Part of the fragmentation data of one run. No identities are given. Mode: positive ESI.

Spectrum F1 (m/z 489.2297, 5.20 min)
small peaks (0-10%) | 104.052,120.080,130.063,173.128,206.101,214.126,233.130,251.121,261.125,265.119,360.193,489.236
mid-size peaks (10-30%) | 136.076,169.134,197.128,326.173
big peaks (30-100%) | 116.070,213.123

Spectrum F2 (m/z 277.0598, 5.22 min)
small peaks (0-10%) | 155.060,156.068,160.021,202.077,204.093,205.101
mid-size peaks (10-30%) | 104.016,114.000,117.057,118.064,130.064,162.038,191.086,203.085,249.070
big peaks (30-100%) | 132.011,192.093,220.088

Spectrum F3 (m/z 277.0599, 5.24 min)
small peaks (0-10%) | 131.068,133.013,145.075,160.021,204.094
mid-size peaks (10-30%) | 104.016,114.000,117.057,118.064,130.064,162.038,191.086,202.078,203.086,249.068
big peaks (30-100%) | 132.011,192.093,220.088

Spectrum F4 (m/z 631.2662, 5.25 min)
small peaks (0-10%) | 130.048,159.092,183.092,188.071,241.082,283.144,628.363,631.271
mid-size peaks (10-30%) | 116.070,147.076,184.076,213.123,230.101,276.118,485.202,627.360
big peaks (30-100%) | 229.097,258.108

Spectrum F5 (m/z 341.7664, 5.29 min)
small peaks (0-10%) | 141.113,143.090,255.170,327.247
mid-size peaks (10-30%) | 100.111,112.086,128.106,156.102,185.165,225.170,227.177,244.214,326.244,340.259,341.771
big peaks (30-100%) | 114.090,142.086,213.160

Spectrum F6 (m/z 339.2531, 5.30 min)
small peaks (0-10%) | 115.094,128.106,141.113,143.089,156.102,196.134,199.180,225.171,255.170
mid-size peaks (10-30%) | 100.111,112.086,185.165,227.177,244.213,326.244
big peaks (30-100%) | 114.090,142.086,213.160

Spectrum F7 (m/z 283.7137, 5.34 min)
small peaks (0-10%) | 120.080,192.139,205.101,235.114
mid-size peaks (10-30%) | 110.070,115.053,116.071,130.065,160.021,193.097,202.079,203.086,204.092,219.080,221.092
big peaks (30-100%) | 191.086,192.094,220.089

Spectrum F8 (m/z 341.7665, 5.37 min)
small peaks (0-10%) | 143.089,196.133,210.148,255.171,341.771
mid-size peaks (10-30%) | 100.111,112.086,128.106,156.102,185.165,225.171,227.176,244.213,340.259
big peaks (30-100%) | 114.090,142.086,213.160,326.244

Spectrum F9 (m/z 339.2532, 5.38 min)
small peaks (0-10%) | 143.089,196.133,210.150,225.171,239.187,255.170,327.247
mid-size peaks (10-30%) | 100.111,112.086,128.107,156.102,185.165,227.176,244.213,326.243
big peaks (30-100%) | 114.091,142.086,213.160

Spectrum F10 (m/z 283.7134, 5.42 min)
small peaks (0-10%) | 105.033,110.071,128.106,155.060,160.022,189.070,190.079,235.112
mid-size peaks (10-30%) | 193.096,202.078,203.085,204.091,205.101,219.081,221.092
big peaks (30-100%) | 191.085,192.093,220.088

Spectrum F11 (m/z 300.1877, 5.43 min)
mid-size peaks (10-30%) | 95.059,110.071,156.101,161.024,164.081,173.028,186.038,195.056,208.064,213.049,239.027,240.031,242.046
big peaks (30-100%) | 116.069,136.087,160.022,172.022,241.044

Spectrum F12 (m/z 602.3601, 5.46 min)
small peaks (0-10%) | 95.059,110.070,165.086,212.147,229.157
mid-size peaks (10-30%) | 116.070,183.149,211.144,213.123,278.169,326.207,340.134,487.301
big peaks (30-100%) | 136.087,164.082,249.171,277.166,602.366

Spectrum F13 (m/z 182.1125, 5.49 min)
mid-size peaks (10-30%) | 108.064,114.055,117.056,118.063,120.002,121.055,121.090,122.081,128.937,130.067,134.956,142.063,150.033,154.064,167.071
big peaks (30-100%) | 97.968,115.054,155.060

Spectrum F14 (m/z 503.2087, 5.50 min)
small peaks (0-10%) | 130.065,185.079,188.071,257.093,283.144,328.165,503.213
mid-size peaks (10-30%) | 183.092,230.100
big peaks (30-100%) | 184.076,229.097

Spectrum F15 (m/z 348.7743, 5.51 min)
mid-size peaks (10-30%) | 112.086,185.165,215.081,227.178,247.053,249.069,274.064,302.096,326.244,348.779
big peaks (30-100%) | 100.111,114.090,128.106,142.086,156.102,213.159,244.213,340.260

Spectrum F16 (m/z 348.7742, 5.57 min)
small peaks (0-10%) | 141.113,210.149,215.081,302.096
mid-size peaks (10-30%) | 112.086,185.165,199.180,213.159,227.177,326.244,340.259,348.778
big peaks (30-100%) | 100.111,114.090,128.106,142.086,156.101,244.213

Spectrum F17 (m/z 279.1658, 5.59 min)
small peaks (0-10%) | 105.032,115.053,121.082,129.102,190.078,235.112
mid-size peaks (10-30%) | 103.053,193.096,202.078,203.085,204.092,205.100,219.080,221.093
big peaks (30-100%) | 120.080,191.085,192.093,220.088

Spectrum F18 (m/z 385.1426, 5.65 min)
small peaks (0-10%) | 105.069,115.093,116.069,120.080,129.101,132.081,171.149,172.022,188.144,213.049,213.160,255.169,257.098,275.140,312.227
mid-size peaks (10-30%) | 114.090,142.086
big peaks (30-100%) | 385.147

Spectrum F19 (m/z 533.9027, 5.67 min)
mid-size peaks (10-30%) | 120.057,121.038,129.102,130.063,211.146,229.098,229.155,257.148,263.137,360.191,389.137,392.230,417.130,420.227,533.907
big peaks (30-100%) | 116.070,213.123,306.100

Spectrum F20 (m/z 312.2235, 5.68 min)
small peaks (0-10%) | 95.084,121.082,130.066,136.973,144.044,156.077,167.083,182.082,196.094,233.138,248.087,309.179,310.180
mid-size peaks (10-30%) | 103.053,110.070,116.069,120.055
big peaks (30-100%) | 120.080

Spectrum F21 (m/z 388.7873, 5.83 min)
mid-size peaks (10-30%) | 185.165,196.133,213.160,225.171,227.176,255.170,277.211,309.179,327.247,333.252,333.753,340.260
big peaks (30-100%) | 112.086,114.091,142.086,220.167,276.710,326.244

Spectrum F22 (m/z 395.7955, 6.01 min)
small peaks (0-10%) | 100.111,112.086,143.089,196.133,225.171,244.213,283.717,292.237,327.247
mid-size peaks (10-30%) | 227.176,255.170,340.260,357.297
big peaks (30-100%) | 114.090,142.086,185.165,213.160,326.244

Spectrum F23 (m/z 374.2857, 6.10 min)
small peaks (0-10%) | 97.100,130.105,171.149,199.144,294.893,295.227,335.746,359.279,365.286,368.285
mid-size peaks (10-30%) | 257.197,364.286,364.954,371.291
big peaks (30-100%) | 129.102,370.289,370.959,374.290

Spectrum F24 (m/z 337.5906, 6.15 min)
small peaks (0-10%) | 261.199
mid-size peaks (10-30%) | 130.085,257.197,312.228,321.738,322.249,327.921,328.255,333.928,334.263,335.746
big peaks (30-100%) | 129.102,147.113,171.149,185.165,199.144,213.159,260.197

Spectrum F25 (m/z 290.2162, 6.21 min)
small peaks (0-10%) | 97.100,109.100,123.116,130.086,130.105,240.171,258.193,266.704,270.206,284.221
mid-size peaks (10-30%) | 95.084,101.106,147.113,257.197,266.203,275.208,276.210
big peaks (30-100%) | 129.102

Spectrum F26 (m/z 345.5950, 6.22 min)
mid-size peaks (10-30%) | 142.085,214.123,230.077,235.178,245.184,275.207,281.889,290.225,336.250
big peaks (30-100%) | 116.069,129.102,134.027,147.113,185.166,206.128,257.199,340.257,343.162

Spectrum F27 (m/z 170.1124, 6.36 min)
mid-size peaks (10-30%) | 104.993,110.014,116.052,116.986,118.067,119.050,123.117,129.069,130.044,141.015
big peaks (30-100%) | 103.053,104.048,115.054,117.055,128.050,130.064,132.045,146.061

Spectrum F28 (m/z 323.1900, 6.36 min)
small peaks (0-10%) | 95.085,118.084,130.097,132.051,167.084,179.085,182.103,193.133
mid-size peaks (10-30%) | 104.057,165.070,166.078,209.095,210.111,280.171
big peaks (30-100%) | 103.053,129.101,131.049,181.101

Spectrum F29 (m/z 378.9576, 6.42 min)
small peaks (0-10%) | 95.085,220.087,257.198,294.894,295.227,303.099,367.285,368.960,369.291,376.295,376.780,377.282
mid-size peaks (10-30%) | 129.102,372.958,373.292,374.961,375.296
big peaks (30-100%) | 378.962

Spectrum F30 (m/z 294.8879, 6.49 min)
small peaks (0-10%) | 102.090,105.069,107.085,109.100,112.075,130.105,139.087,205.134,222.159,240.170,257.197,258.182,275.208
mid-size peaks (10-30%) | 95.084,101.106,130.086,147.113
big peaks (30-100%) | 129.102

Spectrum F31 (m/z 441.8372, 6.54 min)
small peaks (0-10%) | 130.085,147.112,185.165,213.160,235.180,257.197,275.208,322.744,324.290,385.292,403.302,423.833,433.337,433.837
mid-size peaks (10-30%) | 129.102,432.836
big peaks (30-100%) | 326.244,441.842

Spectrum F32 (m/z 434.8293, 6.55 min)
small peaks (0-10%) | 101.106,130.086,147.112,226.155,257.197,258.183,259.195,276.211,315.737,324.290,389.287,426.327,426.827
mid-size peaks (10-30%) | 243.182,275.208,425.828
big peaks (30-100%) | 129.102,434.834

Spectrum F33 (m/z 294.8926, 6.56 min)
small peaks (0-10%) | 109.100,243.181,258.198,270.206,274.878,281.215,294.896
mid-size peaks (10-30%) | 95.085,101.106,130.086,130.104,147.113,257.197,266.203,275.208,276.210,280.881
big peaks (30-100%) | 129.102

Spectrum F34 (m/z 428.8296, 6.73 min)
small peaks (0-10%) | 101.106,130.085,147.112,226.155,257.199,258.184,259.195,276.210,312.290,315.737,410.820,420.329,420.827
mid-size peaks (10-30%) | 243.182,275.208,419.829
big peaks (30-100%) | 129.102,428.834

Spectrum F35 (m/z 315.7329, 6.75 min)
small peaks (0-10%) | 120.080,121.100,123.115,128.109,130.105,139.088,147.114,157.096,238.156,308.905
mid-size peaks (10-30%) | 95.084,115.087,162.974,257.198,275.204
big peaks (30-100%) | 129.101,132.101,156.102

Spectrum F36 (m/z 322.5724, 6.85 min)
small peaks (0-10%) | 95.084,96.079,146.060,147.114,182.104,209.097
mid-size peaks (10-30%) | 105.032,130.085,131.048,144.044,165.071,179.085,280.169
big peaks (30-100%) | 103.053,129.101,166.078,181.101,193.133

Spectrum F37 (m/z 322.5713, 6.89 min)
small peaks (0-10%) | 95.084,132.053,147.112,166.078,182.104,193.133,225.115,275.207,308.167
mid-size peaks (10-30%) | 118.086,129.102,281.173,313.721
big peaks (30-100%) | 103.053,131.048,181.101,209.096,280.169

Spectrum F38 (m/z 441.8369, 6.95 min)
small peaks (0-10%) | 101.106,130.086,130.105,147.112,226.155,257.197,258.183,276.211,315.737,338.305,389.287,433.335,433.841
mid-size peaks (10-30%) | 243.182,275.208,432.836
big peaks (30-100%) | 129.101,441.842

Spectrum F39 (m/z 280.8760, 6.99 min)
small peaks (0-10%) | 101.106,121.100,130.087,203.085,204.091,231.079,243.183,263.107,275.208
mid-size peaks (10-30%) | 95.084,115.086,192.093,205.101,221.093,235.112,257.198
big peaks (30-100%) | 129.101,220.088

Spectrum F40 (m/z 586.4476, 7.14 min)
small peaks (0-10%) | 116.069,130.085,130.105,195.148,257.200,284.261,303.101,314.172,388.292,569.424
mid-size peaks (10-30%) | 129.102,147.113,212.176,258.181,276.210,458.357
big peaks (30-100%) | 275.208,586.453

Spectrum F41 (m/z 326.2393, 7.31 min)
small peaks (0-10%) | 97.099,115.086,128.070,134.978,152.947,196.133,214.163
mid-size peaks (10-30%) | 129.101,186.169,213.160
big peaks (30-100%) | 100.074,114.090,185.165

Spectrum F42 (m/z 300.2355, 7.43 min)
small peaks (0-10%) | 95.084,97.100,101.107,130.086,195.149,212.176,243.181,257.198,266.204,280.263
mid-size peaks (10-30%) | 147.112,258.182,276.210,294.236,298.274,300.239
big peaks (30-100%) | 129.102,275.208

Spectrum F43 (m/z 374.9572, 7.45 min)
small peaks (0-10%) | 95.085,115.086,130.086,147.112,257.197,354.904,354.942,368.288,369.771,370.273,371.272,372.949
mid-size peaks (10-30%) | 144.044,290.220,368.957,369.292
big peaks (30-100%) | 129.101,374.962

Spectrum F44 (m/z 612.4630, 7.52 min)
small peaks (0-10%) | 100.111,195.149,212.176,276.212,454.346,484.375
mid-size peaks (10-30%) | 129.102,147.113,185.165,210.149,213.160,258.182,327.247,340.259,453.343
big peaks (30-100%) | 275.208,326.244,612.469

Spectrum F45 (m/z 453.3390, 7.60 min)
small peaks (0-10%) | 101.114,114.091,128.107,142.086,199.180,211.153,241.194,326.248
mid-size peaks (10-30%) | 129.102,185.165,196.132,213.159,227.175,341.263
big peaks (30-100%) | 100.111,210.149,340.259,453.343

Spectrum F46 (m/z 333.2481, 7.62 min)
small peaks (0-10%) | 114.090,171.150,196.134,269.702
mid-size peaks (10-30%) | 105.069,129.102,143.121,144.045,214.163,235.181,284.233,313.231,327.247
big peaks (30-100%) | 185.164,199.162,213.159,312.228,326.244

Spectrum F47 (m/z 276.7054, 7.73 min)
small peaks (0-10%) | 105.032,115.055,115.086,130.085,139.086,142.041,204.094,205.101,219.080,220.128,235.113
mid-size peaks (10-30%) | 129.101,197.128,202.079,203.086
big peaks (30-100%) | 191.085,192.093,220.089

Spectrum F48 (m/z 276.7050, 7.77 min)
small peaks (0-10%) | 95.083,101.106,107.085,115.085,133.947,191.085,197.130,204.091,219.079,231.080,257.197,263.108
mid-size peaks (10-30%) | 129.101,203.086,205.102,235.113
big peaks (30-100%) | 192.093,220.088

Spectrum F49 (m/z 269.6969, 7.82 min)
mid-size peaks (10-30%) | 95.085,97.968,105.900,107.008,115.085,120.080,142.089,143.122,144.098,151.001,163.086,171.151,193.132,196.133
big peaks (30-100%) | 114.090,129.100,136.975,164.106

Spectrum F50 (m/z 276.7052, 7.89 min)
small peaks (0-10%) | 101.107,131.117,182.118,203.085,204.093,214.162
mid-size peaks (10-30%) | 129.101,142.086,196.132,205.101,220.167,235.112
big peaks (30-100%) | 114.091,150.129,185.165,192.094,213.160,220.088

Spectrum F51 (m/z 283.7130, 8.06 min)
small peaks (0-10%) | 129.101,191.086,193.097,202.077,203.085
mid-size peaks (10-30%) | 192.093,220.089
big peaks (30-100%) | 228.232

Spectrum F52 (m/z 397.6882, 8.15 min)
small peaks (0-10%) | 112.073,129.101,275.108,278.045,296.130,319.135
mid-size peaks (10-30%) | 100.111,131.068,147.109,170.062,318.145,321.109,341.654,349.115,352.119
big peaks (30-100%) | 130.064,341.149,397.694

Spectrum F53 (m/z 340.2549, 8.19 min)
small peaks (0-10%) | 101.114,128.107,150.129,166.086,182.117,235.180,326.245
mid-size peaks (10-30%) | 105.069,114.091,157.137,185.165,196.133,199.180,210.148,213.159,227.176,340.259
big peaks (30-100%) | 100.111

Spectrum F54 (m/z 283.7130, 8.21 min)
small peaks (0-10%) | 95.084,150.129,157.137,185.164,191.085,193.097,204.090,213.158,227.175
mid-size peaks (10-30%) | 100.111,114.090,129.102,203.085,205.100,221.091,235.111
big peaks (30-100%) | 192.093,220.088

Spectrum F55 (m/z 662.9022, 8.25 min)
mid-size peaks (10-30%) | 129.101,200.127,256.166,257.149,258.149,330.187,357.221,370.231,456.289,469.302,563.351,568.368
big peaks (30-100%) | 187.108,328.223,329.182,356.217,442.265,455.287

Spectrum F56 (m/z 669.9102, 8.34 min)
small peaks (0-10%) | 182.117,342.239,442.266
mid-size peaks (10-30%) | 185.164,196.134,213.160,253.153,271.166,327.244,329.181,370.233,371.234,440.330,469.301,552.413
big peaks (30-100%) | 187.107,326.244,439.327

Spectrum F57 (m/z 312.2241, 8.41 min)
mid-size peaks (10-30%) | 105.068,110.060,112.076,114.090,114.971,120.043,129.101,138.972,152.946,152.965,156.078,171.151,174.903,182.122,221.127,239.203,280.701
big peaks (30-100%) | 136.973

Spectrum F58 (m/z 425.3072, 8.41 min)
mid-size peaks (10-30%) | 109.101,132.101,147.114,157.111,199.143,236.185,255.172
big peaks (30-100%) | 114.090,129.101,140.069,142.086,171.148,196.132,213.160,235.179,269.703,312.227,425.313

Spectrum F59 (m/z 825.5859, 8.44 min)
small peaks (0-10%) | 142.088,225.121,663.331
mid-size peaks (10-30%) | 129.101,196.133,199.145,213.157,312.228,326.214,326.285,340.261,440.327,553.419,575.443,666.494
big peaks (30-100%) | 326.244,439.329,552.408

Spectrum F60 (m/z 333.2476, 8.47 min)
small peaks (0-10%) | 129.102,171.148,214.162,235.180,255.171,277.213,317.075,328.250
mid-size peaks (10-30%) | 185.165,327.248
big peaks (30-100%) | 114.091,142.086,150.128,196.133,213.160,220.168,276.710,326.245

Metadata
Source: Photorhabdus or Xenorhabdus
Acquired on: impact
Preparation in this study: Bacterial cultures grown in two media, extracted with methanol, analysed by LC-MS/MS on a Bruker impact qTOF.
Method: Bruker impact qTOF LC-MS/MS
Extract: methanol
Material: bacterial culture extract
Title: PhotoXeno Thai screen
Accession: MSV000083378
